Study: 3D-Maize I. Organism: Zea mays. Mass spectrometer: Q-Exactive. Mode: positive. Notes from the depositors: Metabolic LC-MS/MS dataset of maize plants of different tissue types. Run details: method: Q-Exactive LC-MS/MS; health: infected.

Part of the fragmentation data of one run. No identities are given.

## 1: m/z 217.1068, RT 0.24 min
(83.0506, 200),(85.0603, 34),(87.0451, 83),
(89.0611, 33),(101.0608, 77),(111.0445, 452),
(129.0473, 52),(129.0564, 217),(130.0329, 45),
(155.0703, 999),(156.0748, 65),(158.0826, 52),
(173.0814, 485),(174.0851, 48),(178.1310, 38),
(199.0982, 73),(217.1103, 646)

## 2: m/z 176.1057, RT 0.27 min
(82.0531, 323),(83.0618, 38),(88.0222, 132),
(93.0457, 36),(94.0540, 97),(95.0502, 39),
(95.0608, 152),(108.0698, 140),(121.1024, 37),
(122.0618, 91),(134.0730, 261),(135.0331, 39),
(135.0792, 571),(145.0298, 32),(150.0550, 999),
(153.0910, 34),(161.0838, 59),(176.1056, 440)

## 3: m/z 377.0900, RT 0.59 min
(85.0299, 89),(88.1132, 47),(127.0407, 38),
(135.0457, 88),(145.0303, 127),(147.0454, 44),
(152.0723, 35),(163.0389, 999),(164.0444, 89),
(185.0237, 345),(197.0426, 215),(205.0043, 36),
(215.0560, 863),(216.0576, 42),(219.0211, 45),
(231.0145, 86),(263.0098, 42),(359.0809, 127)

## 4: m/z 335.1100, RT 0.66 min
(89.0597, 141),(97.0297, 184),(105.0710, 290),
(119.0507, 152),(122.0981, 188),(129.0565, 247),
(155.0353, 220),(163.0387, 999),(173.0258, 286),
(173.0724, 204),(175.0879, 221),(179.0717, 190)

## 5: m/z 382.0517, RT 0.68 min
(85.0295, 71),(88.1131, 78),(90.0561, 82),
(105.0710, 83),(122.0978, 70),(136.0633, 88),
(163.0389, 999),(164.0443, 46),(173.0138, 94),
(183.1297, 52),(219.0190, 79),(220.1182, 420),
(221.0808, 83),(244.9998, 102),(252.0769, 71),
(262.9855, 53),(263.0119, 226),(333.1111, 144)

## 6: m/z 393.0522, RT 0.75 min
(135.0460, 85),(145.0298, 41),(149.0233, 496),
(150.0268, 240),(163.0389, 795),(164.0447, 88),
(185.0236, 137),(185.0434, 63),(203.0549, 86),
(213.0400, 34),(230.9891, 67),(231.0112, 999),
(231.0511, 230),(232.0183, 71),(233.0312, 95),
(263.0101, 33),(311.1599, 126),(393.0565, 67)

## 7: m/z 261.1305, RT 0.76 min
(83.0503, 17),(85.0296, 17),(98.9853, 15),
(100.0197, 14),(100.0259, 64),(101.0607, 14),
(118.0366, 36),(132.1029, 17),(155.0723, 58),
(158.0826, 17),(166.0347, 71),(173.0137, 15),
(184.0481, 42),(186.9935, 16),(219.0210, 18),
(245.0004, 37),(256.0328, 14),(261.1307, 999)

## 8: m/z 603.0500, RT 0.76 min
(155.0031, 83),(173.0147, 135),(175.0299, 135),
(186.9946, 98),(201.0072, 395),(205.0052, 94),
(219.0176, 744),(220.0238, 46),(226.9890, 44),
(237.0321, 152),(244.9969, 546),(246.0034, 42),
(263.0074, 999),(264.0150, 133),(281.0201, 42),
(371.0326, 71),(415.0188, 329),(433.0384, 90)

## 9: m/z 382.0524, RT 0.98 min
(117.0349, 25),(135.0441, 147),(145.0303, 127),
(163.0389, 999),(164.0447, 84),(207.0307, 30)

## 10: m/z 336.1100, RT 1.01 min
(85.0296, 24),(111.0453, 20),(135.0452, 22),
(163.0388, 327),(175.0883, 26),(241.0733, 19),
(313.6847, 24),(336.1054, 999)

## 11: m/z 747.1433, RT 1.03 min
(118.0932, 36),(163.0412, 512),(185.0238, 166),
(190.2209, 31),(215.0549, 68),(231.0112, 999),
(232.0173, 48),(237.0087, 62),(255.0196, 47),
(273.0324, 67),(377.0837, 275),(393.0448, 475),
(429.0760, 78),(624.4218, 40)

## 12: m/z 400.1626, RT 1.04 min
(85.0295, 46),(107.0500, 33),(107.9382, 28),
(109.0294, 46),(117.0345, 35),(127.0405, 53),
(129.0563, 38),(135.0460, 40),(145.0304, 157),
(147.0667, 45),(163.0389, 999),(164.0448, 179),
(177.0546, 448),(185.7934, 32),(194.0837, 110),
(225.0151, 30),(275.0932, 34)

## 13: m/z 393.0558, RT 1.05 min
(127.0405, 46),(135.0460, 66),(145.0302, 73),
(149.0234, 339),(150.0288, 144),(163.0390, 999),
(164.0426, 95),(185.0236, 124),(230.9895, 47),
(231.0111, 907),(231.0504, 34),(232.0181, 69),
(393.0554, 81)

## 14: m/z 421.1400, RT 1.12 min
(137.0489, 48),(153.0548, 64),(163.0389, 257),
(181.0369, 114),(196.0603, 594),(197.0643, 64),
(224.0347, 56),(224.0552, 999),(225.0627, 159),
(242.0658, 169),(243.0732, 27),(377.0788, 34)

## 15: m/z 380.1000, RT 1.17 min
(89.0399, 41),(117.0337, 64),(135.0440, 116),
(145.0284, 140),(163.0389, 999),(164.0446, 37),
(185.0445, 39),(218.0453, 70),(237.0097, 35),
(380.0948, 491)

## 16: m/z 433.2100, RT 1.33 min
(83.0507, 101),(111.0459, 109),(127.0766, 42),
(155.0727, 999),(156.0762, 90),(163.0395, 119),
(173.0812, 207),(177.0937, 62),(191.1094, 64),
(193.0868, 99),(198.0242, 24),(208.0641, 152),
(217.1111, 137),(219.1051, 89),(221.0330, 32),
(237.1164, 214),(389.1882, 89),(433.2079, 287)

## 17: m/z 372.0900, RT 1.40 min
(85.0295, 48),(89.0612, 43),(127.0403, 58),
(135.0454, 104),(136.0411, 152),(145.0302, 107),
(147.0441, 999),(148.0491, 112),(163.0389, 712),
(164.0364, 723),(165.0399, 45),(166.0500, 632),
(177.0569, 113),(182.0472, 143),(194.0448, 897),
(201.0389, 81),(212.0580, 56),(327.2067, 43)

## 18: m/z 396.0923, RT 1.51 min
(80.0862, 34),(85.0295, 49),(127.0392, 36),
(145.0293, 48),(147.0461, 53),(162.9428, 42),
(163.0412, 202),(177.0572, 167),(185.0421, 999),
(186.0481, 45),(203.0556, 66),(207.0683, 43),
(215.2237, 34),(231.0476, 285),(232.0535, 35),
(233.0193, 61),(269.9847, 77),(396.0893, 324)

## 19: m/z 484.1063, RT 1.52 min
(102.0930, 158),(109.0302, 51),(125.0229, 33),
(145.0296, 38),(156.8910, 34),(163.0410, 170),
(185.0422, 321),(197.0328, 35),(203.0543, 132),
(230.0450, 41),(248.0528, 999),(249.0569, 90),
(276.0514, 45),(322.0583, 64),(431.1205, 40),
(484.1126, 191)

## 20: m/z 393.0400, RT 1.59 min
(135.0441, 41),(145.0283, 48),(149.0234, 28),
(163.0389, 513),(164.0424, 59),(185.0209, 157),
(231.0110, 999),(232.0143, 85),(393.0427, 57)

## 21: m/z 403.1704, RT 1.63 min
(137.0489, 44),(153.0566, 32),(163.0388, 75),
(177.0547, 29),(178.0524, 281),(179.0572, 34),
(180.0654, 102),(181.0369, 65),(193.0399, 28),
(196.0604, 323),(197.0640, 31),(207.0653, 41),
(208.0603, 999),(224.0552, 400),(225.0624, 44),
(226.0709, 145),(234.9688, 27),(252.9790, 32)

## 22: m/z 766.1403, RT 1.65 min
(145.0293, 51),(163.0389, 956),(164.0443, 153),
(185.0246, 148),(185.0421, 999),(203.0527, 196),
(231.0114, 668),(231.0512, 625),(232.0186, 136),
(233.0190, 140),(294.0334, 52),(379.0910, 58),
(380.1009, 104),(393.0489, 145),(395.0525, 55),
(396.0919, 984),(397.0930, 190),(410.1128, 108)

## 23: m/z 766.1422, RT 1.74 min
(145.0293, 48),(163.0389, 540),(164.0441, 60),
(177.0568, 75),(185.0420, 999),(203.0527, 184),
(231.0117, 357),(231.0511, 536),(232.0174, 76),
(232.0533, 62),(233.0199, 86),(380.0953, 238),
(393.0503, 105),(394.0538, 74),(395.1347, 61),
(396.0914, 915),(397.0941, 186),(410.1054, 140)

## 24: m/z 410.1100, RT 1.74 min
(81.0712, 13),(85.0295, 14),(151.1137, 12),
(163.0389, 124),(169.1237, 23),(176.0726, 14),
(177.0571, 14),(185.0423, 153),(187.1356, 103),
(203.0525, 163),(220.1204, 20),(229.1233, 50),
(231.1009, 38),(248.0530, 414),(249.0588, 42),
(249.1133, 24),(370.7340, 13),(410.1061, 999)

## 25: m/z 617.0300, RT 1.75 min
(100.9920, 82),(145.0297, 79),(150.9913, 293),
(158.9991, 184),(163.0389, 999),(169.0036, 92),
(177.0095, 226),(177.0568, 99),(207.0199, 76),
(208.9997, 99),(220.9996, 82),(237.0070, 580),
(255.0219, 191),(264.9907, 245),(273.0311, 86),
(283.0002, 91),(436.9935, 73),(454.9980, 651)

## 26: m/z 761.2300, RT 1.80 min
(150.0551, 90),(163.0388, 207),(166.0498, 255),
(177.0544, 99),(178.0497, 999),(179.0534, 101),
(194.0448, 295),(196.0604, 419),(208.0603, 335),
(212.0554, 165),(224.0552, 494),(226.0715, 87),
(231.0110, 297),(242.0657, 114),(380.0947, 66),
(391.1011, 74),(393.0423, 115),(409.1829, 73)

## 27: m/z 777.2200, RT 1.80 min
(163.0390, 45),(166.0498, 366),(177.0547, 53),
(178.0497, 179),(181.0391, 40),(194.0448, 426),
(195.0490, 44),(196.0605, 407),(197.0639, 41),
(208.0637, 84),(212.0554, 152),(224.0347, 48),
(224.0552, 999),(225.0589, 120),(242.0656, 251),
(409.1086, 49),(409.1832, 114),(410.1067, 102)

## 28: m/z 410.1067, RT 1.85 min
(145.0295, 28),(147.0448, 21),(163.0406, 38),
(176.0728, 29),(177.0544, 129),(185.0449, 354),
(186.0483, 23),(203.0526, 995),(204.0574, 30),
(229.1198, 173),(230.0441, 25),(230.1253, 26),
(231.0990, 204),(247.0602, 25),(248.0297, 47),
(248.0529, 999),(249.0566, 121),(249.1134, 90)

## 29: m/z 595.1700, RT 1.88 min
(85.0289, 320),(163.0390, 203),(283.0596, 456),
(299.0549, 803),(300.0585, 178),(313.0703, 327),
(329.0654, 999),(330.0690, 247),(337.0698, 205),
(353.0650, 549),(367.0801, 186),(379.0802, 180),
(383.0768, 305),(395.0837, 221),(397.0925, 285),
(413.0846, 211),(431.0971, 278),(449.1075, 375)

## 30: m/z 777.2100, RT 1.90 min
(166.0499, 635),(178.0497, 378),(181.0371, 114),
(194.0448, 764),(195.0484, 80),(196.0605, 777),
(197.0667, 53),(208.0637, 218),(212.0554, 324),
(224.0351, 56),(224.0553, 999),(225.0592, 134),
(226.0714, 87),(242.0656, 333),(380.1021, 53),
(409.1913, 66),(410.1065, 109),(411.2082, 108)

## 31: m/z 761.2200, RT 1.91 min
(150.0550, 91),(166.0499, 124),(178.0283, 35),
(178.0498, 999),(179.0534, 97),(180.0659, 35),
(194.0447, 148),(196.0603, 378),(197.0643, 42),
(207.1406, 23),(208.0603, 471),(209.0640, 55),
(212.0554, 74),(224.0552, 181),(226.0709, 115),
(242.0662, 43),(389.1322, 28),(409.1903, 22)

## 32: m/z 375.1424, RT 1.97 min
(85.0289, 28),(147.0440, 110),(150.0549, 121),
(166.0498, 93),(167.0533, 32),(169.0259, 57),
(178.0498, 999),(179.0532, 118),(194.0447, 82),
(195.0483, 32),(196.0605, 190),(197.0638, 22),
(231.0109, 108)

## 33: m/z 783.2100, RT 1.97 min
(185.0420, 306),(191.0578, 44),(203.0525, 80),
(218.0423, 110),(231.0473, 111),(248.0531, 122),
(380.0262, 31),(380.0949, 999),(381.0987, 197),
(396.0920, 58),(409.1824, 89),(410.1057, 657),
(410.1961, 39),(411.1169, 137),(411.2017, 332),
(425.1797, 45),(426.1007, 333),(427.1037, 49)

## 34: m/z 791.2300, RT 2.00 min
(178.0499, 77),(180.0655, 90),(181.0368, 27),
(193.0367, 23),(196.0605, 122),(207.1378, 29),
(208.0604, 999),(209.0639, 102),(209.1568, 21),
(224.0553, 203),(226.0710, 249),(227.0741, 29),
(242.0660, 59),(409.1832, 22)

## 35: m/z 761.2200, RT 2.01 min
(150.0550, 90),(166.0499, 106),(178.0498, 999),
(179.0532, 108),(180.0661, 53),(194.0448, 135),
(196.0604, 386),(197.0638, 42),(207.1379, 35),
(208.0604, 679),(209.0638, 69),(212.0553, 51),
(224.0553, 173),(225.0594, 22),(226.0709, 175),
(242.0657, 43)

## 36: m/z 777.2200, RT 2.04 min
(110.0603, 41),(123.0442, 46),(137.0471, 51),
(153.0543, 59),(166.0498, 840),(167.0534, 82),
(178.0497, 125),(181.0367, 128),(194.0447, 936),
(195.0483, 107),(196.0604, 690),(197.0637, 66),
(208.0603, 65),(212.0552, 353),(213.0587, 41),
(224.0552, 999),(225.0589, 121),(242.0656, 258)

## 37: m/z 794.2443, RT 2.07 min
(85.0290, 23),(137.0472, 26),(153.0542, 38),
(166.0498, 171),(181.0369, 106),(194.0447, 187),
(195.0477, 21),(196.0603, 620),(197.0639, 62),
(212.0553, 124),(224.0552, 999),(225.0589, 123),
(242.0656, 533),(243.0690, 66),(409.1829, 26),
(410.1045, 24),(426.0984, 23)

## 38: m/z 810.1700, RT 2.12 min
(145.0284, 74),(169.0490, 24),(177.0545, 211),
(185.0421, 617),(186.0488, 44),(191.0553, 150),
(196.0630, 40),(203.0524, 112),(218.0455, 46),
(224.0587, 70),(231.0476, 348),(421.1543, 24),
(426.1004, 999),(427.1047, 214),(428.1140, 21)

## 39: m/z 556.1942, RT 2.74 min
(279.0805, 51),(293.0970, 46),(294.1031, 38),
(295.1071, 118),(311.1064, 21),(321.0886, 32),
(323.1062, 20),(325.0865, 36),(325.1222, 20),
(339.0972, 81),(353.1194, 58),(367.0912, 130),
(368.0992, 104),(369.1104, 22),(399.0702, 47),
(399.1184, 999),(400.1222, 299),(401.1299, 77)

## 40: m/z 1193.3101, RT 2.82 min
(299.0555, 92),(349.0388, 70),(381.0571, 90),
(395.0781, 80),(413.0876, 113),(414.0903, 90),
(431.0975, 99),(432.1004, 114),(433.1036, 74),
(435.0753, 79),(449.1065, 73),(451.1151, 84),
(453.0776, 327),(454.0837, 82),(599.1367, 285),
(600.1444, 80),(617.1473, 999),(618.1512, 346)

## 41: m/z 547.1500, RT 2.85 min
(295.0599, 644),(307.0602, 537),(321.0752, 360),
(325.0699, 756),(337.0703, 891),(349.0696, 802),
(363.0863, 346),(367.0813, 359),(379.0808, 999),
(391.0809, 902),(393.0960, 439),(409.0915, 824),
(427.1010, 465),(439.1028, 397),(493.1144, 492),
(495.1278, 398),(511.1228, 649),(529.1340, 500)

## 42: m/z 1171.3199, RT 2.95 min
(85.0290, 138),(287.0551, 115),(299.0547, 526),
(300.0583, 80),(311.0545, 85),(325.0701, 86),
(329.0652, 143),(339.0919, 91),(353.0651, 114),
(367.0809, 238),(395.0759, 573),(396.0799, 121),
(413.0865, 760),(414.0894, 177),(431.0971, 999),
(432.1004, 255),(449.1075, 395),(450.1105, 97)

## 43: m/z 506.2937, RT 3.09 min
(81.0705, 236),(85.0298, 144),(95.0870, 180),
(107.0870, 131),(109.1027, 121),(119.0869, 56),
(123.1185, 159),(127.0407, 159),(135.1187, 131),
(137.1340, 133),(149.1348, 149),(153.1292, 125),
(237.0798, 186),(272.0915, 352),(300.0870, 211),
(307.2664, 59),(317.0653, 999),(318.0728, 120)

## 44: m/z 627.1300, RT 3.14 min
(85.0290, 276),(89.0606, 95),(129.0565, 137),
(321.0423, 195),(333.0367, 672),(334.0446, 125),
(349.0384, 168),(351.0530, 193),(381.0645, 128),
(403.0364, 115),(421.0939, 85),(435.0679, 309),
(436.0775, 102),(439.0717, 145),(451.0711, 137),
(453.0788, 547),(483.0987, 139),(627.1319, 999)

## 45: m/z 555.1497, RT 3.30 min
(81.0348, 135),(81.0710, 30),(85.0295, 50),
(89.0608, 37),(109.0287, 843),(127.0405, 136),
(133.0872, 32),(263.0723, 45),(265.0889, 35),
(297.1143, 48),(322.0898, 95),(323.0910, 867),
(324.0941, 242),(331.0865, 45),(340.0568, 53),
(340.0938, 999),(341.0978, 265),(449.1226, 229)

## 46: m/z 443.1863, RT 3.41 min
(81.0711, 28),(85.0298, 35),(95.0867, 14),
(127.0391, 55),(137.0615, 15),(195.1383, 34),
(202.1093, 15),(313.0714, 57),(339.0559, 37),
(357.1879, 176),(358.1993, 36),(399.1492, 25),
(399.1989, 633),(400.2027, 155),(401.2121, 14),
(443.1885, 999)

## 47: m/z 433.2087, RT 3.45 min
(81.0712, 52),(83.0505, 79),(101.0611, 27),
(111.0457, 181),(123.1182, 60),(127.0771, 63),
(129.0557, 53),(145.0511, 22),(155.0702, 999),
(156.0735, 113),(173.0808, 240),(202.1102, 63),
(217.1108, 172),(353.0688, 29),(379.0884, 73),
(389.1812, 109),(397.0933, 69),(433.2068, 417)

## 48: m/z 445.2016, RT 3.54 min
(123.1181, 34),(127.0405, 57),(133.0649, 147),
(187.0625, 61),(197.1528, 35),(202.1095, 29),
(299.0593, 28),(313.0384, 30),(313.0762, 143),
(339.0543, 69),(353.0710, 81),(359.2043, 153),
(360.2142, 28),(379.0808, 300),(397.1003, 88),
(401.2145, 465),(402.2258, 98),(445.2038, 999)

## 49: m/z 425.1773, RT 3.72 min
(81.0711, 106),(84.0821, 30),(85.0298, 25),
(93.0710, 45),(107.0867, 27),(109.0295, 37),
(109.1023, 31),(119.0865, 26),(123.1184, 110),
(127.0400, 56),(202.1101, 34),(287.0370, 194),
(289.0530, 281),(290.0603, 36),(353.0725, 102),
(375.7842, 26),(381.1942, 92),(425.1772, 999)

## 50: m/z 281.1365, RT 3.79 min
(81.0713, 72),(91.0556, 132),(92.0581, 122),
(95.0865, 38),(105.0713, 94),(106.0748, 87),
(117.0713, 68),(118.0749, 117),(119.0782, 39),
(123.1177, 36),(186.1135, 47),(193.0960, 70),
(202.1101, 31),(220.1182, 30),(234.1400, 68),
(235.1394, 259),(249.1129, 106),(281.1360, 999)

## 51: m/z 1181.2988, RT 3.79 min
(85.0296, 154),(287.0606, 156),(299.0549, 999),
(300.0631, 193),(311.0578, 128),(315.0544, 174),
(323.0571, 274),(327.0554, 180),(329.0714, 231),
(339.0554, 290),(341.0694, 126),(353.0706, 124),
(367.0865, 183),(395.0765, 544),(396.0872, 158),
(413.0864, 492),(431.1015, 122),(499.1321, 163)

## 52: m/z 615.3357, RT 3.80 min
(85.0296, 46),(89.0612, 222),(95.0866, 56),
(127.0407, 52),(133.0868, 124),(138.8639, 50),
(258.0385, 47),(292.6961, 44),(339.0502, 435),
(340.0580, 51),(351.0520, 64),(379.0514, 48),
(453.0861, 281),(493.7806, 47),(514.8398, 52),
(571.3432, 449),(572.3590, 107),(615.3366, 999)

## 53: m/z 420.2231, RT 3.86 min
(81.0713, 999),(85.0300, 205),(95.0872, 206),
(105.0197, 97),(127.0399, 131),(137.1342, 340),
(207.1411, 264),(261.1525, 230),(289.1426, 495),
(307.1527, 517),(308.1615, 92),(321.1741, 185),
(325.1691, 228),(335.1487, 355),(339.1795, 539),
(340.1842, 110),(353.1644, 156),(385.1854, 302)

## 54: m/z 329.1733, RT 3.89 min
(81.0711, 142),(85.0296, 62),(95.0867, 68),
(99.0453, 31),(102.0926, 42),(107.0865, 33),
(123.1184, 182),(128.1097, 37),(143.0951, 53),
(145.0509, 42),(145.1024, 32),(175.0173, 105),
(202.1102, 162),(241.0538, 36),(271.1302, 655),
(272.1374, 141),(315.0533, 60),(329.1721, 999)

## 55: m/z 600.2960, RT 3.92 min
(81.0712, 80),(95.0861, 99),(168.0842, 134),
(216.0600, 51),(264.1458, 53),(270.1028, 176),
(271.1137, 68),(275.2045, 71),(282.1521, 358),
(333.1936, 55),(350.2148, 120),(368.2273, 110),
(384.1710, 305),(385.1766, 148),(453.2415, 999),
(454.2440, 343),(525.2731, 53),(600.2964, 84)

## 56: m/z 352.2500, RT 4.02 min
(81.0708, 129),(83.0869, 245),(86.0612, 62),
(87.0453, 48),(93.0708, 62),(95.0867, 75),
(107.0866, 77),(109.0661, 53),(109.1026, 72),
(121.1027, 60),(123.1171, 295),(143.0958, 76),
(202.1101, 181),(231.1380, 367),(232.1446, 70),
(247.1733, 184),(289.1796, 999),(290.1875, 190)

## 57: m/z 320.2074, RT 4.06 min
(79.0553, 198),(81.0713, 659),(87.0454, 604),
(91.0201, 167),(91.0556, 999),(95.0867, 310),
(105.0711, 160),(115.0400, 212),(123.1185, 316),
(135.1185, 159),(143.0954, 580),(151.1501, 179),
(153.1287, 217),(170.0777, 183),(172.0975, 171),
(202.1088, 266),(228.2331, 441),(274.1094, 171)

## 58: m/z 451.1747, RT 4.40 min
(81.0710, 29),(87.0454, 15),(93.0720, 12),
(111.0454, 15),(113.0607, 14),(121.1022, 20),
(123.1183, 25),(155.0706, 154),(167.8519, 13),
(173.0828, 29),(217.1109, 57),(335.3828, 14),
(433.2066, 132),(434.2189, 65),(451.1725, 999)

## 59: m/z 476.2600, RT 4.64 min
(81.0340, 31),(107.0870, 24),(111.0456, 30),
(129.0550, 32),(133.0649, 999),(134.0683, 118),
(151.0756, 42),(279.1228, 67),(297.1331, 295),
(298.1368, 67)

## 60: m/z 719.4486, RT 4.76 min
(181.1756, 29),(184.0758, 175),(247.1330, 65),
(248.1414, 33),(363.8786, 29),(393.0794, 30),
(397.2391, 53),(493.2979, 54),(508.3187, 38),
(689.4474, 56),(698.9993, 32),(719.4482, 999)

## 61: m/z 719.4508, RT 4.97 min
(81.0711, 31),(86.0976, 26),(89.0607, 22),
(95.0868, 34),(123.1185, 27),(184.0737, 249),
(191.1060, 22),(204.1148, 112),(243.1378, 36),
(247.1348, 104),(353.2134, 28),(409.2385, 31),
(449.2762, 24),(463.2915, 32),(489.3029, 21),
(507.3178, 67),(523.3069, 20),(719.4482, 999)

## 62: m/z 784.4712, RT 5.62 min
(81.0704, 30),(86.0969, 107),(111.0443, 47),
(124.9999, 59),(137.0596, 269),(184.0733, 999),
(185.0768, 99),(203.1794, 47),(231.1742, 70),
(249.1846, 61),(277.1795, 301),(278.1829, 55),
(295.1900, 107),(320.2218, 32),(611.4302, 169),
(612.4335, 86),(643.4561, 129),(644.4598, 73)

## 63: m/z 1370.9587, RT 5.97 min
(327.0777, 39),(383.1403, 149),(384.1439, 35),
(439.2030, 402),(440.2061, 106),(495.2656, 999),
(496.2691, 306),(497.2721, 29),(551.3281, 612),
(552.3316, 210),(607.3908, 517),(608.3939, 215),
(609.3969, 20),(663.4531, 744),(664.4566, 348),
(665.4598, 39),(708.5108, 72),(709.5140, 34)

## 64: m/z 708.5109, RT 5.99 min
(327.0775, 100),(383.1402, 254),(384.1440, 68),
(439.2029, 485),(440.2063, 184),(441.2094, 25),
(495.2655, 999),(496.2688, 424),(497.2719, 67),
(551.3279, 484),(552.3315, 243),(553.3338, 39),
(607.3907, 444),(608.3938, 248),(609.3968, 45),
(663.4529, 334),(664.4564, 213),(665.4594, 42)

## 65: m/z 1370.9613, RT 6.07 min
(184.0753, 44),(327.0850, 43),(383.1409, 176),
(384.1503, 22),(439.2036, 496),(440.2075, 99),
(495.1996, 40),(495.2656, 999),(496.2694, 289),
(551.3286, 582),(552.3306, 225),(607.3906, 500),
(608.3942, 212),(663.4535, 770),(664.4564, 323),
(665.4714, 41),(708.5258, 72),(709.5269, 44)

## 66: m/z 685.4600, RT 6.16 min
(81.0704, 82),(83.0868, 52),(85.1025, 54),
(89.0611, 72),(95.0871, 85),(97.1022, 49),
(101.0612, 60),(107.0866, 45),(109.1027, 61),
(121.1022, 27),(133.0873, 44),(135.1184, 21),
(349.1985, 424),(350.2016, 86),(405.2249, 158),
(406.2356, 48),(575.5007, 109),(685.4549, 999)

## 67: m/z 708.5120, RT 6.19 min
(81.0704, 95),(95.0870, 85),(134.9817, 264),
(184.0745, 112),(327.0831, 82),(383.1415, 258),
(439.2035, 539),(440.2056, 162),(495.2659, 999),
(496.2688, 364),(551.3286, 597),(552.3325, 298),
(597.4847, 287),(598.5003, 73),(607.3916, 538),
(608.3930, 311),(663.4517, 426),(664.4547, 242)

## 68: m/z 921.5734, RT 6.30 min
(409.2109, 136),(450.2054, 150),(497.2545, 999),
(498.2587, 309),(522.2359, 142),(549.2262, 132),
(550.2308, 125),(555.2603, 190),(570.2813, 152),
(581.2397, 739),(582.2443, 679),(583.2527, 261),
(599.2678, 247),(625.2741, 123),(642.2697, 176),
(643.2787, 362),(644.2794, 156),(921.5745, 241)

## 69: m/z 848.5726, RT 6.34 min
(79.0558, 217),(81.0350, 239),(81.0714, 450),
(93.0715, 294),(95.0871, 547),(105.0716, 232),
(107.0872, 273),(109.0303, 301),(109.1017, 261),
(121.1031, 310),(127.0409, 804),(133.1033, 250),
(135.1188, 264),(151.0777, 285),(201.0394, 452),
(335.2646, 999),(336.2676, 237),(667.4547, 263)

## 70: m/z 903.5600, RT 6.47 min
(111.0930, 79),(126.1040, 101),(128.0833, 84),
(450.2133, 124),(549.2118, 172),(550.2285, 78),
(551.2344, 67),(554.2634, 75),(555.2681, 90),
(581.2391, 999),(582.2431, 552),(583.2502, 295),
(584.2654, 79),(593.2451, 55),(625.2675, 220),
(626.2759, 66),(860.5614, 95),(861.5495, 137)

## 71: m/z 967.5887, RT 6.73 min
(81.0710, 59),(85.0298, 122),(97.0292, 83),
(127.0403, 47),(258.2076, 31),(310.1726, 35),
(433.1414, 43),(497.3169, 32),(521.3190, 33),
(592.3349, 35),(627.2720, 34),(687.3698, 51),
(711.3696, 178),(920.7795, 44),(922.0200, 32),
(949.6959, 37),(967.5945, 999)

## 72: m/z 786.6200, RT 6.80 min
(86.0970, 110),(124.9999, 53),(184.0734, 999),
(185.0770, 55),(420.1931, 32),(508.2078, 162),
(509.2094, 54)

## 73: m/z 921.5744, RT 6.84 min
(409.2054, 96),(450.2106, 178),(497.2542, 999),
(498.2558, 455),(549.2202, 93),(553.2292, 89),
(555.2695, 210),(570.2956, 180),(571.2950, 99),
(581.2406, 960),(582.2448, 700),(583.2516, 350),
(584.2654, 87),(599.2485, 299),(625.2755, 194),
(642.2768, 85),(643.2770, 401),(903.5714, 91)

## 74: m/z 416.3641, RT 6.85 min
(122.0728, 24),(150.0676, 230),(151.0754, 999),
(152.0798, 128),(164.0832, 47),(177.0910, 59),
(191.1066, 287),(192.1100, 46),(205.1224, 29),
(416.3646, 726)
